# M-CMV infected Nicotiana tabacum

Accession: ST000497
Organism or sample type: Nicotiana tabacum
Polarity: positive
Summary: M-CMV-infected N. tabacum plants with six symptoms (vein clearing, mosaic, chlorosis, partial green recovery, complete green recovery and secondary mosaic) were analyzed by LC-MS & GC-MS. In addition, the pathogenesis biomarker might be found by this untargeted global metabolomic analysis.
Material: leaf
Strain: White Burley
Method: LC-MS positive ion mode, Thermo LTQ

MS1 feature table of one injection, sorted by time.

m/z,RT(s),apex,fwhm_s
346.2,268,4.3e4,2
222.1,268,3.0e4,3
427.4,268,1.9e4,1
351.3,268,1.8e4,2
345.5,268,1.7e4,4
120.0,268,1.4e4,18
301.2,269,6.4e4,23
90.1,269,4.5e4,61
428.2,269,3.3e4,3
433.4,269,2.9e4,2
129.0,269,2.5e4,25
411.1,269,2.4e4,2
407.4,269,1.6e4,3
434.3,269,1.4e4,2
126.0,269,1.4e4,20
329.3,269,1.2e4,7
328.3,269,2.6e4,3
114.0,269,2.3e4,24
298.1,269,1.2e4,7
128.0,269,1.1e4,17
598.4,270,1.9e4,4
337.3,270,1.8e4,3
452.3,270,1.7e4,4
465.3,270,1.6e4,3
637.5,270,1.5e4,2
538.4,270,1.2e4,6
123.0,270,1.7e4,37
639.5,270,1.4e4,2
610.4,270,1.3e4,10
363.4,270,3.9e4,3
305.2,270,3.9e4,5
323.2,270,2.4e4,2
258.1,270,1.5e4,6
348.2,271,4.1e4,2
325.3,271,3.0e4,2
352.3,271,2.0e4,2
252.2,271,1.6e4,5
326.3,271,1.3e4,3
353.3,271,1.2e4,5
854.4,271,1.2e4,3
354.3,271,1.2e4,2
82.4,271,2.1e4,4
546.5,271,1.7e4,3
545.5,271,1.3e4,6
440.6,271,1.3e4,5
524.4,272,5.0e4,2
220.0,272,3.4e4,3
225.2,272,1.7e4,3
393.3,272,1.4e4,3
535.8,272,1.3e4,4
482.5,272,1.2e4,2
212.1,272,4.3e4,3
303.4,272,2.6e4,9
466.3,272,1.2e4,3
425.3,273,4.7e4,3
230.2,273,3.4e4,2
404.1,273,3.4e4,3
419.6,273,3.2e4,3
231.2,273,2.6e4,2
699.4,273,2.2e4,2
402.3,273,1.5e4,4
728.3,273,1.1e4,2
379.3,273,3.0e4,2
115.1,274,2.8e4,15
788.6,274,1.5e4,3
522.3,274,2.1e4,4
296.8,274,1.9e4,6
615.2,274,2.3e4,3
461.4,274,1.6e4,3
479.2,274,1.2e4,2
543.5,274,1.2e4,4
582.3,274,1.1e4,3
377.2,275,4.7e4,2
291.3,275,2.3e4,2
467.2,275,1.6e4,3
762.2,275,1.4e4,2
687.7,275,1.4e4,2
543.0,275,1.3e4,3
214.2,275,3.9e4,2
236.1,275,3.2e4,5
312.4,275,3.1e4,2
311.2,275,2.3e4,3
241.2,276,1.7e4,4
805.4,276,6.9e4,2
261.2,276,3.0e4,3
365.4,276,2.0e4,2
272.2,276,1.9e4,3
253.2,276,1.6e4,4
450.2,276,1.3e4,3
372.1,276,3.8e4,2
469.0,276,1.3e4,2
255.3,277,2.3e4,5
881.1,277,2.0e4,3
510.2,277,1.9e4,3
330.1,277,1.4e4,4
457.4,277,1.2e4,2
268.1,277,4.9e4,2
230.1,277,3.9e4,2
207.2,277,3.7e4,5
254.2,277,3.1e4,3
298.7,277,2.7e4,2
282.2,277,2.7e4,3
503.3,277,2.7e4,5
437.5,277,2.3e4,3
438.4,277,2.2e4,2
292.2,277,1.7e4,5
273.2,277,1.4e4,5
341.2,277,1.2e4,2
371.0,278,4.4e4,3
370.0,278,2.1e4,4
240.2,278,2.0e4,3
340.4,278,1.6e4,4
343.3,278,1.4e4,4
415.5,278,1.1e4,4
386.2,278,2.9e4,2
818.1,278,1.9e4,4
704.1,278,1.4e4,3
944.7,278,1.3e4,4
391.2,278,6.2e4,2
473.4,278,5.0e4,2
395.4,278,3.7e4,2
373.3,278,2.9e4,3
462.4,278,2.8e4,2
563.3,278,2.4e4,2
967.9,278,1.7e4,3
325.4,278,1.6e4,2
463.8,278,1.5e4,3
417.4,278,1.4e4,3
328.4,278,1.3e4,3
511.3,278,1.3e4,5
509.3,278,1.2e4,4
100.0,278,1.2e4,16
697.5,278,1.2e4,4
388.1,279,5.4e4,3
219.4,279,2.1e4,3
326.3,279,2.0e4,2
327.4,279,1.8e4,3
465.5,279,1.7e4,2
257.1,279,2.3e4,3
194.1,279,2.1e4,12
393.4,279,1.9e4,3
320.2,279,1.4e4,2
507.5,280,4.1e4,2
261.2,280,4.0e4,2
501.6,280,1.7e4,3
285.2,280,1.7e4,3
504.2,280,1.4e4,2
644.0,280,5.3e4,3
645.0,280,5.3e4,2
105.2,280,4.9e4,14
335.3,280,3.0e4,2
358.3,280,2.1e4,3
643.0,280,2.0e4,3
650.2,280,1.9e4,2
359.3,280,1.9e4,4
322.3,280,1.5e4,4
298.3,280,1.4e4,6
404.2,280,1.4e4,4
401.4,280,1.3e4,3
299.2,280,1.3e4,13
402.2,280,1.3e4,4
245.4,280,1.2e4,2
671.2,280,1.2e4,3
647.4,280,1.1e4,4
431.4,281,3.4e4,3
284.3,281,3.4e4,3
300.3,281,2.9e4,3
477.3,281,1.3e4,2
476.1,281,1.3e4,2
176.1,281,1.3e4,12
521.3,281,1.2e4,2
878.8,281,1.2e4,4
403.3,281,1.1e4,7
295.2,281,3.4e4,6
267.2,281,3.1e4,3
466.2,281,3.4e4,2
363.4,281,2.3e4,3
471.4,281,2.1e4,2
323.2,281,1.8e4,4
880.4,281,1.4e4,3
174.1,282,2.4e4,7
175.1,282,1.3e4,17
389.3,282,6.1e4,2
390.3,282,3.6e4,3
235.1,282,2.2e4,5
793.9,282,1.5e4,1
411.3,282,1.4e4,3
479.3,283,2.7e4,4
474.2,283,2.3e4,2
127.1,283,1.8e4,24
118.1,283,3.6e4,19
107.0,283,2.2e4,8
339.4,284,6.1e4,2
239.2,284,3.2e4,4
245.2,284,2.5e4,3
157.1,284,2.1e4,22
139.1,284,1.7e4,11
130.1,284,1.6e4,25
338.2,284,3.7e4,2
540.3,284,1.8e4,4
